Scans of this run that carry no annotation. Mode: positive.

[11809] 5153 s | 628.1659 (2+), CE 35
<mz>232.002 233.015 234.072 301.048 327.286 328.398 376.009 376.670 384.636 409.987 410.729 418.302 418.997 443.953 444.627 452.213 452.934 478.105 485.458 486.504 487.207 497.953 559.214 559.876 593.224 594.115 750.034 750.972 752.096 817.862 818.917 820.078 886.177 887.024 888.055 955.217</mz>
<int>18 136 10 102 17 25 163 51 38 186 39 20 36 332 55 19 55 999 14 116 157 15 26 13 117 136 15 70 19 19 146 53 69 327 113 10</int>

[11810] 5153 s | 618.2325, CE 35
<mz>195.117 207.223 232.055 364.982 369.263 375.099 387.036 391.148 393.227 408.972 410.474 414.944 433.341 434.439 436.958 456.281 468.565 471.736 472.516 479.192 483.319 486.517 500.714 542.096 546.507 548.525 549.422 566.112 568.475 579.846 581.631 583.971 585.518 599.911 600.771 601.936</mz>
<int>114 94 143 104 145 104 123 225 114 175 237 104 337 146 93 124 133 236 116 154 195 114 133 334 246 104 340 134 331 94 377 134 356 999 559 114</int>

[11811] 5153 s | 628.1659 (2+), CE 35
<mz>232.101 233.050 234.121 301.088 302.114 376.257 384.785 409.983 410.713 418.714 427.194 444.211 452.514 453.405 478.245 479.210 485.330 486.188 486.866 487.686 498.151 559.500 560.201 593.737 594.586 595.193 658.053 750.991 751.967 818.087 818.982 819.973 820.981 886.981 888.066 889.096</mz>
<int>46 185 17 141 25 214 27 171 99 36 34 418 45 66 999 66 18 27 160 153 18 24 27 235 66 46 65 60 27 19 131 96 19 362 190 36</int>

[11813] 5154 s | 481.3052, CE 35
<mz>265.224 331.383 375.174 411.068 419.285 435.229 436.663 437.284 439.318 447.278 463.150</mz>
<int>18 15 11 11 64 10 12 16 11 11 999</int>

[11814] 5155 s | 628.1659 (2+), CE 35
<mz>218.180 232.075 233.014 234.053 300.993 302.139 328.372 375.974 376.626 384.695 410.039 410.755 418.454 443.983 444.691 452.793 453.618 477.995 478.604 485.806 486.722 487.456 488.171 498.184 559.388 593.379 594.151 750.360 751.044 752.082 818.353 819.085 820.069 886.205 887.005 888.086</mz>
<int>19 29 161 17 124 15 24 228 54 50 283 33 47 371 72 76 19 999 195 23 202 79 17 28 20 164 172 32 57 21 67 147 80 105 351 133</int>

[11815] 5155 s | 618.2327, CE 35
<mz>211.762 233.122 286.969 288.271 305.135 371.314 384.375 386.289 409.447 412.062 413.891 425.228 433.190 465.510 468.091 473.446 478.305 481.259 492.267 493.287 522.184 526.441 543.586 548.404 549.512 557.664 571.953 575.401 579.812 585.321 595.249 599.522 600.388 601.555 603.410 609.772</mz>
<int>150 239 164 268 76 195 252 163 107 91 91 188 93 59 264 182 270 173 116 107 124 91 155 198 423 75 91 91 223 78 115 999 940 83 115 83</int>

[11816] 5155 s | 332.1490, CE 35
<mz>301.101 313.436</mz>
<int>999 13</int>

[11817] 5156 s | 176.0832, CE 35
<mz>145.039 160.965</mz>
<int>19 999</int>

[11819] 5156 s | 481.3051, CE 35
<mz>195.183 301.086 303.152 339.353 340.421 383.086 408.335 413.349 419.189 423.302 435.174 440.361 446.547 449.249 463.274 467.101</mz>
<int>15 19 13 795 20 16 12 16 74 13 12 11 10 12 999 18</int>

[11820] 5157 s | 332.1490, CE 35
<mz>288.240 300.996 313.326</mz>
<int>10 999 16</int>

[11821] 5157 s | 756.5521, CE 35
<mz>225.273 289.757 345.950 357.228 358.126 373.083 389.304 390.144 427.178 455.501 457.027 458.122 462.741 464.221 474.768 475.678 489.248 500.535 519.237 565.164 573.681 588.728 607.504 609.145 621.358 644.146 658.500 672.084 675.066 683.503 688.701 689.912 699.785 713.255 740.146 741.658</mz>
<int>71 111 66 200 105 71 297 288 443 82 659 999 71 66 89 61 99 71 87 94 240 121 146 62 66 110 93 87 98 82 245 158 110 69 136 66</int>

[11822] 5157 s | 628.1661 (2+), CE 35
<mz>218.056 232.087 232.993 234.037 301.014 376.307 384.890 410.228 411.207 418.566 427.086 444.161 445.120 452.737 453.381 478.017 478.798 486.728 487.507 488.235 498.514 560.431 588.996 593.409 594.151 595.125 657.871 751.009 751.883 817.992 818.952 820.039 886.365 887.018 888.014 889.016</mz>
<int>33 144 281 33 211 287 45 366 37 79 113 597 33 71 82 999 782 205 220 40 39 55 31 74 392 130 114 110 72 34 181 132 33 391 320 98</int>

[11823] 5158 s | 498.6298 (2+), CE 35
<mz>184.987 186.107 201.475 239.937 265.012 320.445 321.626 322.582 336.424 343.260 345.499 357.964 366.280 384.097 395.153 408.425 417.917 424.259 429.921 439.366 454.496 455.127 464.304 466.353 471.679 480.398 481.405 554.568</mz>
<int>611 158 34 25 19 55 27 42 35 25 14 77 19 57 19 23 73 41 16 32 32 41 77 25 19 999 27 28</int>

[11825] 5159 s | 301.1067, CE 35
<mz>233.061</mz>
<int>999</int>

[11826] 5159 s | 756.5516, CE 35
<mz>289.939 371.282 387.151 388.146 441.245 455.291 456.035 471.016 478.226 496.445 500.415 505.983 518.453 524.246 527.349 548.474 556.396 566.481 573.730 583.397 605.960 621.797 625.288 626.542 627.226 635.348 643.753 649.956 673.318 686.681 687.853 695.593 710.115 734.045 737.116 738.095</mz>
<int>84 77 469 835 105 999 967 84 126 160 902 132 312 91 84 160 71 72 91 119 429 174 77 84 71 91 112 180 71 348 374 155 168 106 91 773</int>

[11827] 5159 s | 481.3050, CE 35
<mz>251.114 339.370 419.162 435.469 439.460 450.894 452.242 453.456 463.202 463.940</mz>
<int>11 771 84 12 10 14 17 16 999 18</int>

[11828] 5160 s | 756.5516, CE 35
<mz>261.934 275.057 281.345 330.302 342.163 346.362 357.736 389.148 390.136 405.364 411.466 450.732 457.189 457.876 458.881 473.338 477.357 478.436 495.525 496.487 500.411 503.294 505.016 573.344 596.548 607.710 627.454 659.959 672.263 688.377 689.009 689.689 690.524 703.126 709.299 740.139</mz>
<int>245 168 116 163 361 229 179 150 711 182 210 265 631 178 308 243 213 308 569 213 360 290 163 179 132 677 179 115 195 194 247 281 211 165 131 999</int>

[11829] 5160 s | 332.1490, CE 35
<mz>300.993 313.388 314.272</mz>
<int>999 16 12</int>

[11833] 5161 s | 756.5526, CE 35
<mz>218.254 298.307 337.085 387.169 388.201 392.202 421.438 439.940 446.935 455.073 456.084 470.236 478.332 490.467 496.672 500.518 519.739 541.281 573.627 589.738 593.547 600.647 606.073 634.534 649.387 667.687 669.461 686.981 688.214 694.326 703.395 711.156 712.109 724.799 737.546 738.508</mz>
<int>87 112 129 789 999 86 129 86 87 633 958 120 137 111 231 265 163 86 351 129 145 95 122 103 103 86 103 850 120 130 103 95 137 166 223 95</int>

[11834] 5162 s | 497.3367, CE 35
<mz>184.083 185.043 319.349 442.134 451.480 469.374 479.476 480.371</mz>
<int>18 999 86 15 12 31 812 17</int>

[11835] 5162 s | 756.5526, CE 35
<mz>232.000 318.118 346.209 351.099 357.939 426.206 456.815 457.439 458.249 461.374 472.460 476.187 477.377 491.121 497.519 500.847 501.512 504.764 525.573 573.792 599.236 602.285 607.554 610.660 618.062 660.937 683.426 688.895 689.690 714.789 721.878 725.800 734.556 740.223</mz>
<int>211 188 279 258 557 626 766 164 510 472 326 397 325 188 326 859 233 859 173 302 395 694 578 257 303 487 280 121 188 280 304 233 465 999</int>

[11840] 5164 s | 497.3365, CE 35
<mz>184.943 319.233 469.423 479.354</mz>
<int>999 66 21 752</int>

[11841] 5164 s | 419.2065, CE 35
<mz>147.023 151.036 169.013 173.020 189.183 191.089 198.945 203.090 211.081 225.176 227.027 229.117 241.170 243.050 255.293 257.148 265.329 267.136 271.224 295.265 301.237 305.178 307.249 321.288 329.345 335.224 337.127 341.202 349.344 359.275 373.179 383.295 384.688 391.374 401.248 410.412</mz>
<int>21 174 54 37 456 40 22 25 24 39 28 111 63 99 23 31 27 21 30 52 40 45 26 20 20 151 27 51 44 111 54 39 26 68 999 29</int>

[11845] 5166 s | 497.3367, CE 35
<mz>185.045 285.273 301.328 319.259 365.372 469.432 479.474</mz>
<int>999 10 16 56 13 26 705</int>

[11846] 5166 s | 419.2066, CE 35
<mz>133.005 150.927 168.955 173.055 181.054 189.138 191.225 197.030 225.225 229.168 231.014 233.077 241.128 243.183 255.190 257.144 271.143 275.290 283.142 295.234 301.135 305.211 306.799 323.184 331.174 335.169 341.243 349.274 355.379 359.182 373.265 383.380 384.769 387.057 391.408 401.233</mz>
<int>19 169 38 25 20 381 20 28 29 86 28 21 68 54 23 32 19 20 21 22 35 32 21 37 37 135 34 33 27 144 66 25 24 35 55 999</int>

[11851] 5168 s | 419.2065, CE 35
<mz>133.025 151.061 153.077 166.959 169.103 173.158 189.164 191.204 205.146 207.147 211.070 215.062 229.184 241.142 243.256 245.252 255.237 257.096 269.057 271.244 283.208 301.153 305.231 307.381 313.076 321.279 323.309 331.291 335.316 341.412 349.229 359.381 373.329 383.304 391.347 401.282</mz>
<int>31 194 24 29 58 71 330 26 28 28 26 23 99 86 81 39 24 24 26 27 29 32 32 41 30 23 76 32 142 60 30 140 74 37 91 999</int>

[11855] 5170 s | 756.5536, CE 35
<mz>265.152 305.034 338.333 357.953 391.478 408.919 413.305 417.932 457.105 458.410 478.547 485.505 495.304 496.285 497.527 500.264 501.588 512.083 521.547 525.519 578.839 590.519 618.923 640.953 668.602 669.327 682.430 693.614 696.427 711.777 720.394 724.454 738.385 739.133</mz>
<int>212 159 195 177 187 195 300 231 510 352 211 300 422 999 264 911 229 176 211 160 160 212 264 318 212 195 160 142 160 424 336 300 248 221</int>

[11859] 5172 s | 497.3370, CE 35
<mz>185.009 185.973 314.178 320.312 368.139 455.077 456.054 470.292 479.514 480.416</mz>
<int>999 235 11 13 11 15 10 13 340 802</int>

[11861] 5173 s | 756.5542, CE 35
<mz>227.242 421.066 453.919 477.460 478.542 479.428 482.826 494.727 496.480 500.561 503.435 518.672 531.714 574.073 608.468 623.691 624.675 627.580 637.286 654.336 682.403 692.074 695.070 709.933 711.411 713.234 738.480 739.338</mz>
<int>60 160 58 123 217 142 85 170 394 767 142 254 76 143 254 95 85 104 76 95 123 104 96 76 67 96 300 999</int>

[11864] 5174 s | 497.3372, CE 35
<mz>185.030 186.029 319.357 320.209 335.139 426.683 452.347 467.700 479.550 480.525 483.319</mz>
<int>999 195 11 25 12 11 12 17 254 649 13</int>

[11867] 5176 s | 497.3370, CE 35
<mz>185.021 186.093 259.146 320.140 431.085 438.312 479.511 480.415 489.552</mz>
<int>999 174 16 21 13 14 289 801 21</int>

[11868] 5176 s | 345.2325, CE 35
<mz>161.031 173.022 175.036 177.161 185.048 187.056 189.096 195.108 201.140 205.054 207.090 213.226 215.089 221.101 229.133 231.189 233.127 235.180 243.214 244.153 245.129 246.139 247.221 249.164 257.274 261.239 267.270 271.299 273.230 275.127 281.193 285.214 299.257 309.291 326.323 327.235</mz>
<int>55 168 56 41 27 278 60 107 175 36 368 31 59 108 92 60 38 201 65 26 335 96 248 64 48 96 32 24 135 48 35 999 105 296 226 921</int>

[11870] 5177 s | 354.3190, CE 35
<mz>111.008 129.026 295.189 313.249 323.247 326.375 331.073 336.237</mz>
<int>21 23 65 999 11 36 489 101</int>

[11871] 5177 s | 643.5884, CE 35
<mz>243.294 291.151 302.193 333.319 381.210 386.340 399.210 435.342 455.348 457.020 467.297 500.776 515.336 517.622 519.768 525.446 532.431 543.455 545.655 563.366 573.520 581.553 583.311 594.087 597.117 599.717 607.553 611.914 625.370 629.160</mz>
<int>145 83 104 125 114 105 207 125 94 74 134 84 83 83 84 124 146 145 114 83 73 93 259 83 145 83 279 283 999 125</int>

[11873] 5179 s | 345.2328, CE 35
<mz>159.102 161.109 173.106 175.016 177.054 187.173 189.037 195.154 199.146 201.061 205.147 207.108 213.035 215.097 221.161 229.219 231.200 233.173 235.263 243.237 244.287 245.155 246.297 247.182 249.043 257.256 260.215 261.288 267.213 271.196 273.249 275.296 285.319 299.373 309.316 327.261</mz>
<int>28 33 117 56 40 214 54 112 33 144 30 384 33 81 96 66 67 41 196 61 35 414 149 190 47 47 23 53 38 32 106 29 999 88 297 899</int>

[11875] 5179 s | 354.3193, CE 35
<mz>129.038 293.878 295.165 313.315 326.389 331.125 336.241 338.357</mz>
<int>19 14 86 999 34 557 87 11</int>

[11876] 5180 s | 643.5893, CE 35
<mz>261.150 277.206 311.801 313.125 327.283 331.218 356.278 363.237 374.208 478.998 492.102 493.722 501.522 529.366 555.647 586.593 597.253 607.874 611.385 619.552 621.200 621.933 625.345 626.732 630.329 635.094</mz>
<int>119 140 172 87 97 97 151 131 87 184 356 97 216 130 119 130 122 327 291 151 97 140 999 119 152 263</int>

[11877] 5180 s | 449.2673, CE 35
<mz>143.874 203.018 207.218 219.066 221.136 232.789 244.960 257.312 263.160 298.742 299.350 317.317 325.074 335.409 339.409 347.007 361.254 369.373 377.391 403.423 404.219 405.376 415.194 417.338 425.268 431.449 440.006 440.876</mz>
<int>45 65 137 62 55 40 55 190 60 60 151 999 45 45 45 75 150 40 60 40 50 85 55 160 75 374 100 70</int>

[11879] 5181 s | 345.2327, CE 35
<mz>144.996 160.992 163.007 173.113 174.986 177.045 187.081 189.066 195.096 199.139 201.144 203.142 205.119 207.127 213.136 215.133 221.232 229.127 231.180 233.183 235.197 243.233 245.060 246.142 247.211 249.187 257.239 261.150 271.174 273.222 275.196 285.232 299.321 303.367 309.267 327.320</mz>
<int>31 50 26 90 34 34 226 60 116 29 159 29 27 378 42 73 80 66 78 59 229 79 412 117 245 49 33 96 38 105 35 942 63 42 264 999</int>

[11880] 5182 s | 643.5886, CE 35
<mz>261.786 307.254 333.369 371.997 390.914 399.424 441.483 523.569 543.644 551.370 555.589 558.236 562.039 565.286 569.565 572.068 592.893 593.535 594.681 599.712 608.296 613.329 615.824 620.105 625.271 626.571 643.597</mz>
<int>130 132 287 326 169 105 65 130 132 104 117 171 429 299 325 351 195 91 209 130 156 169 143 482 999 143 104</int>

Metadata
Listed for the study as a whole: Petroselinum crispum, blank sample
Instrument: LTQ-FT (Thermo Fisher Scientific)
Sample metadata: treatment: cultivation shelf grown, 15N labeled; cultivar: Paramount; organism: Petroselinum crispum; tissue: root
Data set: LC-MS analysis of parsley
Repository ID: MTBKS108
